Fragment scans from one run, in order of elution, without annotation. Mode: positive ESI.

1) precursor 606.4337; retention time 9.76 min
Ion m/z: 100.0731; 176.1059; 192.0653; 193.1299; 206.0858; 262.1445; 276.1589; 291.9867; 305.1486; 322.1629; 323.1687; 327.2292; 389.3042; 421.2589; 434.2892; 435.2875; 546.4061; 606.4344
intensity: 118; 119; 177; 128; 139; 168; 418; 125; 125; 1000; 271; 306; 123; 134; 121; 145; 172; 204

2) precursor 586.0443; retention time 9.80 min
Ion m/z: 177.0874; 178.0908; 193.1172; 194.1242; 281.1655; 290.9351; 309.2038; 310.1925; 329.9558; 337.2266; 393.9669; 413.9775; 455.9856; 475.9860; 558.0138; 558.0939; 559.0153; 586.0430
intensity: 706; 85; 240; 75; 93; 82; 126; 75; 100; 89; 110; 99; 122; 137; 1000; 82; 195; 299

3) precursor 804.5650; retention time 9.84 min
Ion m/z: 117.0899; 175.1317; 186.1222; 233.1728; 331.2065; 387.2301; 389.2513; 447.2900; 448.2957; 505.3320; 506.3349; 563.3735; 619.3923; 621.4163; 679.4528; 737.4922; 738.4944; 795.5530
intensity: 1000; 697; 527; 653; 494; 298; 823; 941; 339; 581; 306; 473; 537; 442; 956; 969; 398; 350

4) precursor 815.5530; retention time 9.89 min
Ion m/z: 116.0814; 117.0878; 157.1057; 175.1295; 186.1252; 190.9018; 313.1906; 361.2499; 389.2487; 430.2783; 505.3331; 563.3716; 621.4120; 679.4411; 679.4762; 737.4951; 795.5518; 815.5560
intensity: 63; 100; 83; 103; 73; 68; 50; 53; 98; 45; 63; 73; 83; 54; 70; 53; 48; 1000

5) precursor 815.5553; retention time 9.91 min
Ion m/z: 87.0474; 99.0795; 117.0910; 157.1227; 175.1323; 185.1401; 186.1275; 215.1619; 233.1766; 341.0010; 362.1608; 505.3384; 563.3736; 621.4166; 644.4023; 679.4481; 737.4986; 815.5543
intensity: 54; 54; 62; 49; 74; 58; 71; 69; 123; 47; 47; 120; 108; 59; 50; 79; 98; 1000

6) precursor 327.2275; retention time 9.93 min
Ion m/z: 102.0975; 107.0859; 114.0854; 134.0764; 145.1036; 151.1528; 163.1106; 170.1509; 187.1182; 224.1187; 230.8612; 238.8756; 240.2601; 256.2675; 283.1524; 284.2885; 325.2095; 327.2258
intensity: 96; 108; 85; 83; 87; 85; 84; 80; 79; 87; 103; 79; 97; 146; 79; 108; 204; 1000

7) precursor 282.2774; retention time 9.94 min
Ion m/z: 95.0889; 107.0839; 119.0881; 131.0851; 134.0961; 148.0796; 150.0255; 157.0989; 185.0964; 187.1109; 194.1009; 195.1117; 198.0980; 201.1229; 211.1313; 213.1346; 241.1552; 256.1826
intensity: 652; 864; 576; 941; 992; 636; 720; 729; 619; 831; 619; 864; 729; 932; 941; 610; 1000; 695

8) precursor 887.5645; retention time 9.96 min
Ion m/z: 98.0316; 109.0240; 110.1039; 111.1178; 180.9209; 229.1459; 281.1758; 353.6923; 370.2698; 388.2779; 389.1830; 393.2521; 439.1596; 609.4331; 622.0054; 795.1787; 884.3198; 887.5646
intensity: 35; 29; 32; 29; 37; 27; 28; 28; 28; 33; 30; 29; 29; 28; 28; 30; 30; 1000

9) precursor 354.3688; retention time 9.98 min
Ion m/z: 94.0637; 102.0876; 119.0881; 121.1030; 123.1163; 131.0828; 132.0997; 137.0945; 165.9790; 172.1741; 191.1051; 284.2944; 310.3291; 312.3158; 313.2154; 315.2613; 352.3529; 354.3676
intensity: 144; 122; 125; 119; 182; 112; 110; 109; 149; 127; 112; 202; 114; 120; 120; 117; 313; 1000

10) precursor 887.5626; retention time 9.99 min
Ion m/z: 127.0879; 221.1086; 223.2122; 242.8865; 243.2333; 314.2035; 320.2574; 382.0129; 403.1006; 470.0685; 481.2748; 489.0900; 617.4926; 798.2535; 805.3341; 829.7094; 882.6420; 887.5653
intensity: 31; 26; 33; 30; 32; 37; 28; 40; 27; 35; 27; 28; 29; 28; 29; 28; 27; 1000

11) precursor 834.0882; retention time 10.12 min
Ion m/z: 108.0843; 115.0767; 117.0907; 157.1208; 175.1321; 186.1250; 233.1737; 331.2069; 389.2486; 390.2491; 447.2898; 505.3345; 506.3456; 563.3713; 619.4016; 621.4138; 679.4564; 795.5338
intensity: 356; 752; 728; 739; 521; 664; 526; 519; 1000; 383; 750; 612; 345; 479; 334; 819; 492; 616

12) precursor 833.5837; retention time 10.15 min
Ion m/z: 115.0751; 117.0915; 157.1026; 159.1390; 175.1334; 233.1756; 313.1954; 331.2086; 389.2480; 447.2901; 503.3156; 505.3287; 563.3729; 564.3723; 679.4531; 680.4576; 737.4985; 738.5005
intensity: 404; 733; 385; 622; 896; 480; 520; 390; 735; 809; 500; 1000; 988; 396; 518; 392; 604; 536

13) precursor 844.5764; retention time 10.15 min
Ion m/z: 117.0911; 118.0924; 175.1324; 186.1244; 215.1456; 233.1749; 331.2097; 371.2353; 389.2476; 447.2862; 503.3181; 505.3338; 563.3745; 621.4141; 679.4636; 737.4956; 795.5442; 844.5765
intensity: 61; 50; 38; 67; 47; 49; 41; 44; 45; 77; 43; 45; 42; 59; 40; 57; 55; 1000

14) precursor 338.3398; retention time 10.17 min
Ion m/z: 81.0689; 83.0876; 84.0448; 93.0726; 97.1010; 100.0800; 103.1003; 109.0801; 109.1030; 111.0822; 116.1071; 125.0934; 135.1114; 158.1566; 179.1366; 201.0662; 237.1216; 338.3381
intensity: 122; 176; 150; 268; 130; 197; 130; 130; 132; 144; 292; 203; 136; 126; 138; 132; 148; 1000

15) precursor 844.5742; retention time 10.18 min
Ion m/z: 91.0556; 117.0908; 157.1044; 186.1236; 235.1850; 244.1683; 255.1592; 360.2419; 371.2397; 389.2490; 429.2838; 447.2928; 505.3306; 621.4156; 737.4997; 795.5407; 842.0943; 844.5743
intensity: 38; 52; 34; 39; 33; 52; 55; 43; 37; 39; 36; 126; 75; 38; 52; 39; 33; 1000

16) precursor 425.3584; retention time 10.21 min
Ion m/z: 97.0638; 120.0946; 163.0776; 184.0464; 187.1062; 198.9102; 201.8844; 254.1125; 255.1180; 298.3216; 341.1943; 349.1835; 366.2511; 367.2562; 409.2216; 422.3162; 423.3134; 425.3598
intensity: 128; 118; 125; 118; 106; 113; 111; 107; 121; 123; 147; 113; 146; 125; 116; 250; 251; 1000

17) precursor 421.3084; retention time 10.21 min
Ion m/z: 106.0395; 108.0673; 108.0838; 109.1009; 121.1009; 135.0818; 174.1333; 253.1199; 309.1824; 310.1889; 321.1441; 364.2862; 365.1328; 365.2449; 365.3493; 366.2511; 367.2719; 421.3079
intensity: 28; 15; 14; 20; 17; 16; 15; 22; 67; 31; 20; 17; 16; 264; 22; 85; 26; 1000

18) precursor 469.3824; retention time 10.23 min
Ion m/z: 101.0759; 133.0839; 137.0573; 160.0760; 171.0077; 177.1257; 177.2024; 212.0959; 277.1109; 280.2200; 285.1326; 286.1808; 318.1939; 353.2551; 396.0044; 467.3546; 467.5348; 469.3840
intensity: 74; 77; 66; 67; 72; 80; 80; 60; 67; 57; 56; 61; 65; 56; 60; 56; 106; 1000

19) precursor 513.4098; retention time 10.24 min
Ion m/z: 121.0527; 137.0596; 144.0677; 159.1292; 187.0137; 190.9081; 204.0536; 224.2646; 228.2351; 246.0375; 255.0735; 263.2394; 306.1136; 313.8089; 359.3744; 408.7874; 469.3274; 513.4091
intensity: 81; 67; 78; 94; 69; 72; 70; 77; 68; 68; 69; 67; 78; 62; 72; 74; 90; 1000

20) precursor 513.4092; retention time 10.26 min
Ion m/z: 95.0863; 155.1798; 174.0389; 198.1270; 202.1359; 257.1349; 259.2044; 277.1275; 288.1408; 301.1366; 328.2282; 331.2132; 349.1056; 349.2319; 363.7953; 408.1166; 511.3391; 513.4087
intensity: 62; 83; 58; 52; 55; 62; 53; 52; 55; 66; 57; 53; 52; 52; 67; 53; 53; 1000

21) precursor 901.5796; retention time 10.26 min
Ion m/z: 83.0931; 177.0834; 195.9998; 197.0559; 199.9854; 207.2090; 298.1122; 320.0511; 329.1869; 351.2459; 370.2692; 387.2797; 395.2256; 471.0990; 517.4432; 780.4668; 842.5613; 901.5850
intensity: 57; 47; 39; 42; 43; 48; 44; 39; 42; 43; 48; 40; 42; 42; 44; 47; 39; 1000

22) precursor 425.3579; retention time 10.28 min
Ion m/z: 97.1069; 109.1051; 111.1158; 114.0898; 134.1041; 135.1129; 136.0834; 137.1335; 156.0701; 159.0029; 181.0788; 182.1690; 197.1257; 199.1094; 229.1611; 313.1686; 423.3195; 425.3581
intensity: 154; 127; 117; 194; 167; 112; 141; 154; 117; 115; 108; 117; 126; 106; 106; 124; 209; 1000

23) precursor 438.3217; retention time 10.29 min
Ion m/z: 110.0581; 135.0796; 150.0284; 181.1189; 197.0978; 213.9760; 215.0855; 269.2495; 279.1730; 293.0682; 295.1374; 325.2104; 333.2447; 349.2060; 367.2365; 368.2387; 369.2415; 421.3493
intensity: 56; 52; 57; 49; 46; 49; 47; 46; 48; 47; 45; 46; 56; 45; 1000; 363; 143; 49

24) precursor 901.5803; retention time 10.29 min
Ion m/z: 127.0409; 162.9102; 190.9019; 197.9303; 220.9787; 267.1076; 288.9484; 295.2091; 356.0253; 356.2504; 368.7468; 403.0409; 432.4088; 446.1145; 598.0198; 764.2155; 873.6102; 901.5825
intensity: 97; 105; 127; 115; 82; 90; 97; 90; 94; 111; 93; 96; 81; 88; 84; 82; 96; 1000

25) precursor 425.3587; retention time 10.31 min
Ion m/z: 77.0398; 81.0690; 106.9894; 135.1120; 165.1020; 187.1063; 205.1940; 210.0861; 223.0817; 229.2063; 249.0839; 253.1219; 267.1044; 305.1131; 321.1618; 344.2944; 377.2654; 425.3578
intensity: 79; 81; 66; 76; 83; 70; 66; 67; 72; 85; 69; 70; 67; 74; 74; 67; 69; 1000

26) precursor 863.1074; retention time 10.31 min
Ion m/z: 115.0744; 117.0901; 157.1245; 175.1344; 186.1230; 291.2143; 389.2536; 447.2898; 448.2852; 505.3316; 563.3743; 564.3760; 621.4156; 677.4402; 679.4608; 737.4914; 795.5474; 854.5900
intensity: 285; 1000; 248; 715; 566; 250; 335; 512; 328; 962; 731; 255; 507; 274; 509; 302; 295; 248

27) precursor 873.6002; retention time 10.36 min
Ion m/z: 117.0894; 157.1057; 157.1201; 175.1317; 186.1239; 313.1950; 389.2448; 390.2455; 445.2716; 447.2919; 505.3316; 506.3459; 563.3705; 621.4161; 679.4537; 737.5011; 795.5416; 873.5980
intensity: 102; 34; 41; 31; 112; 39; 50; 35; 32; 65; 106; 69; 60; 79; 74; 65; 65; 1000

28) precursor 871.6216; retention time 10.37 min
Ion m/z: 108.0854; 117.0916; 157.1030; 175.1340; 186.1247; 233.1760; 244.1681; 389.2471; 390.2563; 447.2923; 505.3295; 563.3727; 621.4109; 679.4603; 680.4677; 737.4990; 795.5426; 853.5826
intensity: 324; 896; 378; 713; 421; 660; 504; 767; 367; 845; 670; 753; 1000; 627; 515; 901; 700; 343

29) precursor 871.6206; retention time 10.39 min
Ion m/z: 117.0894; 175.1305; 186.1249; 233.1768; 313.1966; 331.2080; 389.2494; 447.2926; 503.3130; 505.3342; 563.3729; 564.3727; 621.4158; 679.4583; 737.4979; 738.4993; 795.5327; 853.5791
intensity: 509; 1000; 477; 542; 375; 512; 979; 744; 561; 981; 730; 518; 766; 739; 711; 617; 561; 415

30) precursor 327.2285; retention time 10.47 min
Ion m/z: 139.0825; 153.0702; 167.0824; 187.1048; 192.8757; 194.8661; 201.1032; 215.2225; 215.8908; 222.8604; 228.8948; 239.1004; 252.0607; 284.2928; 285.1500; 325.2076; 325.3322; 327.2277
intensity: 69; 71; 52; 57; 56; 53; 53; 54; 65; 107; 71; 54; 68; 57; 55; 54; 53; 1000

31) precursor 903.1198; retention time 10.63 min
Ion m/z: 117.0911; 157.1033; 175.1331; 186.1237; 233.1714; 389.2489; 447.2892; 505.3333; 563.3735; 621.4185; 622.4235; 679.4537; 737.5041; 738.5043; 795.5397; 796.5383; 901.6084; 903.1225
intensity: 62; 62; 48; 74; 118; 114; 83; 50; 90; 88; 71; 56; 74; 44; 51; 58; 113; 1000

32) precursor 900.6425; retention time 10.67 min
Ion m/z: 115.0775; 117.0914; 157.1032; 175.1326; 186.1228; 244.1674; 291.2133; 389.2495; 390.2557; 447.2909; 505.3324; 563.3791; 621.4225; 622.4238; 679.4604; 737.5003; 795.5345; 853.5860
intensity: 328; 544; 621; 1000; 699; 352; 448; 483; 323; 495; 916; 827; 696; 377; 614; 749; 526; 333

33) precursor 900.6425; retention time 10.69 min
Ion m/z: 99.0803; 115.0753; 117.0905; 157.1218; 175.1328; 186.1222; 233.1733; 273.1841; 331.2089; 389.2543; 447.2889; 505.3381; 506.3362; 563.3690; 621.4203; 679.4551; 737.4945; 795.5475
intensity: 475; 602; 574; 680; 822; 677; 615; 527; 359; 866; 1000; 724; 499; 822; 780; 762; 848; 904

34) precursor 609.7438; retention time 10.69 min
Ion m/z: 175.1344; 293.1746; 301.1408; 310.3316; 313.2115; 328.2327; 331.2122; 351.2255; 409.2616; 429.2947; 438.2756; 447.2896; 467.3051; 505.3287; 506.3345; 525.3404; 563.3695; 609.7480
intensity: 153; 129; 121; 135; 137; 158; 160; 191; 214; 199; 251; 237; 161; 281; 127; 131; 253; 1000

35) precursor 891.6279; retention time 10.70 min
Ion m/z: 99.0819; 115.0752; 117.0905; 175.1332; 233.1749; 313.1991; 331.2086; 389.2502; 447.2900; 505.3272; 563.3757; 564.3800; 621.4162; 679.4551; 680.4672; 737.4979; 795.5466; 853.5796
intensity: 291; 369; 1000; 380; 335; 458; 486; 757; 932; 601; 321; 291; 526; 823; 307; 707; 556; 619

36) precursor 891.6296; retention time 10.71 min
Ion m/z: 99.0806; 117.0915; 157.1234; 175.1339; 186.1226; 233.1754; 291.2171; 389.2523; 390.2528; 447.2922; 505.3340; 563.3682; 621.4183; 679.4554; 680.4625; 737.5002; 795.5436; 853.5822
intensity: 306; 1000; 468; 955; 286; 351; 304; 358; 376; 428; 344; 428; 329; 387; 318; 293; 564; 344

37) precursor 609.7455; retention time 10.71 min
Ion m/z: 161.0083; 201.0385; 215.1452; 233.1701; 310.3104; 314.2026; 341.2038; 371.2404; 380.2403; 400.2591; 409.7777; 447.2870; 467.8012; 505.3366; 525.3455; 554.8700; 563.3699; 609.7461
intensity: 70; 71; 80; 78; 83; 83; 93; 100; 121; 118; 72; 126; 72; 124; 74; 73; 135; 1000

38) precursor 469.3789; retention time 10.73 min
Ion m/z: 118.9821; 130.0837; 155.9884; 167.0028; 170.9964; 172.9867; 180.1761; 183.0489; 196.0475; 216.1861; 237.1498; 255.1376; 274.1153; 287.1686; 288.1837; 327.2214; 467.5349; 469.3856
intensity: 64; 47; 58; 54; 47; 68; 48; 54; 47; 49; 49; 60; 57; 58; 77; 47; 70; 1000

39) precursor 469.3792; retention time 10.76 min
Ion m/z: 124.9727; 133.1004; 151.0775; 160.9906; 174.9906; 177.1077; 185.0096; 192.0273; 287.1706; 288.1763; 322.1498; 332.9853; 357.1897; 427.3899; 466.4737; 467.3593; 467.5406; 469.3803
intensity: 55; 55; 47; 45; 69; 46; 58; 48; 65; 61; 63; 47; 76; 46; 65; 66; 66; 1000

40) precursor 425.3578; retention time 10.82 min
Ion m/z: 116.9865; 117.9740; 145.0173; 158.9718; 160.9932; 170.9949; 172.9894; 174.0132; 174.9873; 187.0261; 189.0074; 198.9977; 199.0269; 200.9942; 229.0813; 337.1880; 341.1944; 425.3584
intensity: 155; 114; 107; 133; 129; 190; 132; 123; 262; 150; 273; 253; 192; 145; 98; 130; 147; 1000

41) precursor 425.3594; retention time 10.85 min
Ion m/z: 116.9738; 126.9724; 156.9791; 158.9948; 160.9881; 167.0367; 170.9945; 172.9858; 174.9901; 176.9838; 185.0097; 189.0060; 199.0285; 203.0182; 237.1132; 273.1125; 341.1974; 425.3596
intensity: 169; 156; 127; 220; 151; 132; 227; 158; 253; 128; 219; 196; 155; 139; 136; 165; 167; 1000

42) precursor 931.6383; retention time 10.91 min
Ion m/z: 117.0910; 157.1025; 175.1342; 215.1413; 233.1709; 447.2878; 505.3320; 621.4078; 622.4278; 679.4487; 680.5003; 737.4904; 738.5076; 851.5825; 853.5864; 854.5975; 911.6300; 931.6430
intensity: 89; 162; 162; 122; 73; 157; 186; 89; 85; 102; 75; 85; 88; 80; 75; 76; 76; 1000

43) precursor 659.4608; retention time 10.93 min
Ion m/z: 115.0709; 181.0509; 211.1466; 226.0160; 248.9024; 271.1222; 273.0336; 339.1727; 343.2225; 365.1641; 378.2315; 419.2519; 491.2756; 515.9128; 550.3300; 590.1240; 626.5115; 659.4628
intensity: 39; 43; 60; 42; 38; 40; 39; 44; 38; 50; 40; 39; 50; 37; 40; 38; 38; 1000

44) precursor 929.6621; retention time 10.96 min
Ion m/z: 115.0761; 117.0914; 157.1046; 157.1224; 175.1326; 233.1748; 389.2510; 447.2936; 505.3316; 563.3796; 619.3949; 621.4092; 679.4579; 737.4975; 795.5443; 853.5818; 854.5872; 911.6218
intensity: 365; 648; 378; 625; 987; 706; 570; 479; 1000; 537; 341; 648; 565; 865; 604; 484; 414; 583

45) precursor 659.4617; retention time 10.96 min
Ion m/z: 90.9914; 163.1136; 197.0675; 213.9444; 282.1273; 310.1899; 331.1857; 335.0378; 345.0773; 351.2478; 357.2422; 369.0833; 390.1728; 419.2591; 423.0614; 526.2124; 657.3304; 659.4641
intensity: 134; 108; 108; 112; 108; 122; 110; 105; 117; 127; 122; 113; 110; 176; 106; 127; 159; 1000

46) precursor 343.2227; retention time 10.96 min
Ion m/z: 143.0464; 153.0088; 157.1026; 172.9919; 175.0319; 176.0722; 181.0497; 185.1352; 203.1040; 210.8852; 213.9503; 215.1527; 269.1880; 281.1399; 283.2067; 341.1377; 341.2089; 343.2249
intensity: 148; 184; 163; 144; 151; 172; 146; 148; 148; 170; 146; 156; 215; 148; 311; 144; 153; 1000

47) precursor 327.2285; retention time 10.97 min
Ion m/z: 115.9648; 126.9682; 192.8736; 194.8664; 202.8688; 210.8858; 215.8897; 216.8875; 220.8675; 222.8673; 230.8656; 233.8987; 238.8791; 240.8727; 243.8815; 261.8971; 325.2106; 327.2291
intensity: 134; 86; 60; 74; 105; 127; 106; 83; 127; 96; 68; 96; 148; 81; 116; 71; 150; 1000

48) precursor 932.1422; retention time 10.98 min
Ion m/z: 115.0749; 117.0902; 157.1017; 175.1309; 186.1244; 233.1775; 314.1938; 389.2483; 505.3384; 563.3745; 621.4139; 679.4507; 680.4608; 737.4967; 738.5107; 853.5839; 854.6019; 932.1428
intensity: 55; 70; 69; 85; 77; 37; 36; 46; 52; 56; 83; 45; 58; 78; 36; 59; 53; 1000

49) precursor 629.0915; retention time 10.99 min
Ion m/z: 157.1241; 175.1302; 186.1201; 233.1820; 313.1972; 322.1998; 331.2055; 380.2481; 389.2472; 409.2622; 415.2481; 447.2886; 495.3269; 496.3228; 563.3680; 621.4213; 622.4169; 629.0892
intensity: 88; 81; 70; 79; 96; 76; 72; 95; 144; 131; 72; 120; 72; 138; 130; 110; 106; 1000

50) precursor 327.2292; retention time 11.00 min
Ion m/z: 98.9602; 192.8707; 194.8661; 210.8850; 212.8797; 215.8903; 217.8858; 220.8704; 228.8952; 230.8710; 232.8742; 233.8995; 240.8747; 243.8836; 245.8782; 261.8929; 325.2097; 327.2288
intensity: 96; 211; 96; 128; 170; 348; 117; 103; 195; 179; 114; 196; 98; 136; 114; 124; 175; 1000

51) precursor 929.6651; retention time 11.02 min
Ion m/z: 99.0817; 117.0897; 157.1020; 157.1236; 175.1313; 186.1230; 206.1394; 215.1444; 389.2483; 447.2883; 505.3343; 506.3347; 621.4153; 679.4573; 737.4952; 738.5005; 795.5338; 853.5831
intensity: 403; 881; 476; 368; 786; 659; 337; 407; 639; 731; 1000; 416; 592; 480; 835; 385; 493; 405

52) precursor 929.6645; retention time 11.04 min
Ion m/z: 117.0902; 157.1022; 157.1239; 175.1341; 186.1246; 273.1836; 331.2098; 389.2506; 447.2899; 505.3321; 563.3727; 621.4181; 622.4154; 679.4605; 737.4962; 738.4958; 795.5425; 911.6255
intensity: 463; 403; 313; 1000; 750; 437; 308; 441; 670; 548; 801; 728; 486; 527; 865; 407; 486; 373

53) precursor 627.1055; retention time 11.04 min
Ion m/z: 117.0936; 313.1981; 351.2221; 351.7241; 389.2502; 390.2512; 409.2682; 409.7673; 438.2878; 447.2942; 467.8043; 496.3341; 505.3268; 542.0024; 554.3716; 563.3767; 624.0319; 624.3783
intensity: 562; 448; 321; 305; 597; 302; 639; 539; 607; 607; 305; 316; 589; 292; 393; 448; 1000; 424

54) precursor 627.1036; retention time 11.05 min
Ion m/z: 117.0901; 175.1352; 186.1226; 233.1792; 313.1939; 389.2444; 438.2829; 447.2920; 467.3043; 505.3293; 563.3769; 603.4190; 621.4179; 622.4070; 624.0270; 624.3760; 625.0439; 625.3713
intensity: 657; 504; 504; 558; 450; 839; 471; 1000; 562; 793; 512; 587; 611; 500; 868; 574; 785; 488

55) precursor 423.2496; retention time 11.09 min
Ion m/z: 118.9787; 158.9941; 170.9956; 172.9907; 173.0090; 174.0090; 174.9903; 176.9826; 181.0532; 184.9843; 185.0109; 187.0273; 189.0066; 199.0267; 269.0974; 321.1435; 341.1997; 359.2015
intensity: 345; 459; 691; 556; 471; 339; 1000; 333; 399; 330; 886; 378; 751; 736; 543; 522; 399; 396

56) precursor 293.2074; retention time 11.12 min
Ion m/z: 54.0450; 76.9318; 97.9565; 98.9661; 115.9648; 117.9597; 119.9537; 122.9610; 126.9653; 133.9736; 133.9916; 137.0623; 138.0905; 139.0944; 153.9347; 158.9667; 185.9636; 211.9446
intensity: 79; 96; 95; 91; 919; 1000; 130; 63; 68; 76; 69; 73; 75; 67; 70; 66; 76; 146

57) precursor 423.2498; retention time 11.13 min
Ion m/z: 115.9624; 130.9990; 145.0142; 153.0207; 158.9957; 160.9928; 167.0374; 169.0118; 170.9905; 171.9991; 173.0136; 174.9913; 179.0004; 184.9841; 185.0113; 189.0072; 199.0254; 421.2470
intensity: 439; 456; 544; 662; 716; 463; 466; 571; 449; 412; 1000; 648; 409; 729; 537; 487; 615; 406

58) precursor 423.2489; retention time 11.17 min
Ion m/z: 131.0003; 145.0159; 146.9849; 156.9790; 158.9944; 160.9881; 167.0113; 173.0104; 174.9917; 184.9872; 185.0116; 189.0037; 195.0659; 199.0248; 321.1388; 341.1989; 359.2032; 421.2340
intensity: 482; 597; 460; 442; 708; 716; 532; 435; 975; 856; 1000; 842; 446; 824; 784; 658; 439; 521

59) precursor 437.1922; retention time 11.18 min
Ion m/z: 116.9706; 155.0316; 168.0430; 169.0538; 173.0060; 174.9896; 181.0550; 184.0064; 185.0122; 193.0284; 195.0663; 196.9559; 255.1454; 273.1092; 281.2365; 292.0183; 435.3244; 437.1920
intensity: 94; 112; 110; 93; 281; 96; 125; 93; 161; 91; 156; 93; 93; 93; 97; 96; 100; 1000

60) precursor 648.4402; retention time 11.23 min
Ion m/z: 157.1071; 162.0162; 293.1811; 342.2216; 343.2165; 380.2451; 390.2553; 430.2836; 435.3079; 438.2794; 438.7872; 447.2875; 450.3531; 487.3228; 563.3845; 645.4979; 646.4924; 648.4412
intensity: 137; 132; 130; 180; 169; 137; 194; 157; 151; 173; 139; 150; 132; 177; 291; 137; 182; 1000

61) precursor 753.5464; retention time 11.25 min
Ion m/z: 91.0426; 145.0516; 300.2565; 372.9463; 393.2375; 426.7984; 468.2958; 483.2925; 484.2917; 511.3236; 512.3199; 526.1852; 620.6644; 648.4172; 710.3877; 750.4917; 750.9772; 753.5453
intensity: 34; 29; 38; 28; 28; 25; 27; 94; 86; 44; 48; 26; 29; 28; 34; 36; 26; 1000

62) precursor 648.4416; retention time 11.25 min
Ion m/z: 351.2249; 380.2435; 389.2484; 401.1377; 409.2895; 429.2865; 447.2920; 448.2959; 459.8048; 467.3040; 505.3317; 554.3728; 563.3629; 621.4018; 645.4829; 646.2343; 646.4980; 648.4391
intensity: 136; 225; 149; 111; 106; 132; 250; 156; 121; 136; 180; 136; 132; 153; 105; 106; 138; 1000

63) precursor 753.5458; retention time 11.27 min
Ion m/z: 115.0453; 115.1136; 177.1103; 209.0850; 247.2074; 270.1118; 317.1710; 327.2208; 340.1912; 344.1475; 447.2918; 483.2891; 484.2938; 511.3241; 512.3219; 653.6105; 709.3798; 753.5440
intensity: 31; 30; 38; 32; 39; 30; 28; 59; 36; 31; 28; 206; 50; 86; 62; 28; 51; 1000

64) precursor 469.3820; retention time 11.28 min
Ion m/z: 117.9632; 145.9855; 154.9673; 155.0372; 170.9940; 172.9914; 189.0069; 195.9669; 205.0151; 211.0614; 283.0997; 307.1726; 336.8011; 339.1767; 348.9579; 357.1897; 383.1710; 469.3853
intensity: 46; 49; 53; 60; 79; 65; 103; 49; 84; 47; 47; 46; 45; 91; 45; 65; 52; 1000

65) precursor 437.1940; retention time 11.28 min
Ion m/z: 140.0737; 157.0155; 159.0319; 173.0153; 174.9872; 200.0306; 213.0458; 225.0488; 241.2076; 243.0377; 251.0962; 267.1991; 299.1297; 313.1709; 313.2080; 331.1729; 435.3142; 437.1903
intensity: 110; 95; 98; 293; 166; 167; 169; 115; 109; 107; 95; 102; 107; 146; 107; 147; 124; 1000

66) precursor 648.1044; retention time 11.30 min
Ion m/z: 117.0885; 273.1861; 331.2031; 380.2409; 380.7495; 389.2410; 409.2667; 438.2880; 467.3067; 496.3309; 505.3303; 506.3362; 525.3590; 563.3717; 621.4211; 645.4911; 646.4915; 648.1041
intensity: 126; 72; 99; 142; 72; 93; 156; 77; 118; 132; 82; 89; 107; 130; 116; 151; 158; 1000

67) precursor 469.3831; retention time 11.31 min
Ion m/z: 161.0158; 166.9874; 186.9833; 187.0049; 189.0038; 199.0235; 207.0664; 213.0367; 237.0972; 281.0965; 316.3890; 337.2827; 339.1784; 359.2023; 379.2063; 427.1556; 467.2612; 469.3828
intensity: 80; 81; 88; 86; 115; 111; 138; 115; 81; 107; 82; 101; 115; 81; 81; 82; 89; 1000

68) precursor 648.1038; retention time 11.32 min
Ion m/z: 117.0900; 204.0939; 331.2140; 380.2438; 447.2896; 448.2918; 467.3040; 467.8054; 496.3268; 505.3339; 554.3763; 563.3721; 621.4211; 622.4192; 632.9262; 645.4828; 646.5031; 648.1028
intensity: 122; 88; 78; 105; 127; 82; 87; 108; 76; 85; 83; 130; 119; 93; 92; 155; 80; 1000

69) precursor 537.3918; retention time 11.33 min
Ion m/z: 109.0991; 115.9703; 136.0774; 177.0177; 195.0664; 209.1255; 215.1090; 227.0212; 270.9226; 285.0932; 302.2214; 327.2202; 363.7849; 379.8181; 492.4026; 535.3240; 535.3882; 537.3929
intensity: 41; 41; 41; 46; 41; 41; 41; 45; 48; 42; 45; 62; 48; 43; 41; 284; 57; 1000

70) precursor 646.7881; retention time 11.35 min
Ion m/z: 186.1228; 331.2081; 342.2170; 343.2255; 380.2426; 389.2514; 400.2517; 409.2686; 409.7709; 429.2831; 438.2834; 438.7844; 447.2953; 448.2883; 467.8127; 505.3380; 621.4099; 622.4180
intensity: 357; 536; 412; 347; 388; 701; 357; 639; 443; 495; 832; 602; 471; 457; 536; 371; 1000; 437

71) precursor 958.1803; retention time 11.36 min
Ion m/z: 115.0753; 157.1053; 157.1185; 175.1328; 186.1229; 233.1745; 273.1846; 331.2166; 447.2874; 505.3355; 563.3708; 621.4210; 679.4609; 680.4583; 737.5008; 738.5045; 853.5778; 911.6251
intensity: 792; 659; 726; 973; 921; 686; 553; 832; 894; 588; 518; 839; 1000; 651; 631; 686; 604; 600

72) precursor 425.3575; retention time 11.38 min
Ion m/z: 118.9821; 141.0172; 158.9925; 160.9890; 167.0131; 174.9891; 176.9846; 184.9852; 185.0101; 186.9799; 187.0063; 187.0311; 189.0080; 203.0247; 205.0136; 242.0749; 341.2076; 425.3586
intensity: 178; 113; 148; 164; 151; 143; 190; 114; 369; 120; 138; 170; 256; 195; 131; 116; 116; 1000

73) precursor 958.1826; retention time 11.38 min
Ion m/z: 99.0819; 108.0882; 117.0904; 157.1233; 175.1331; 186.1238; 233.1746; 273.1848; 389.2491; 447.2933; 505.3332; 563.3766; 621.4166; 679.4625; 680.4560; 737.4949; 795.5414; 853.5800
intensity: 374; 425; 624; 758; 524; 341; 1000; 500; 500; 532; 962; 519; 554; 374; 320; 669; 600; 382

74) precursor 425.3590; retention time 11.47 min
Ion m/z: 116.9778; 152.9981; 155.0375; 156.9790; 157.0143; 172.9898; 174.9911; 176.9842; 184.9877; 185.0103; 189.0049; 199.0235; 200.9989; 203.0187; 267.0702; 339.1758; 396.2228; 425.3592
intensity: 232; 200; 165; 149; 195; 183; 301; 209; 167; 230; 229; 262; 183; 177; 173; 152; 158; 1000

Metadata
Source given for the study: environmental samples
Instrument: maXis
Preparation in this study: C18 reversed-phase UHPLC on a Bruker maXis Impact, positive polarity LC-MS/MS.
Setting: cave
Material: bacterial isolate
Data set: Cave Bacteria Metabolic Profiling
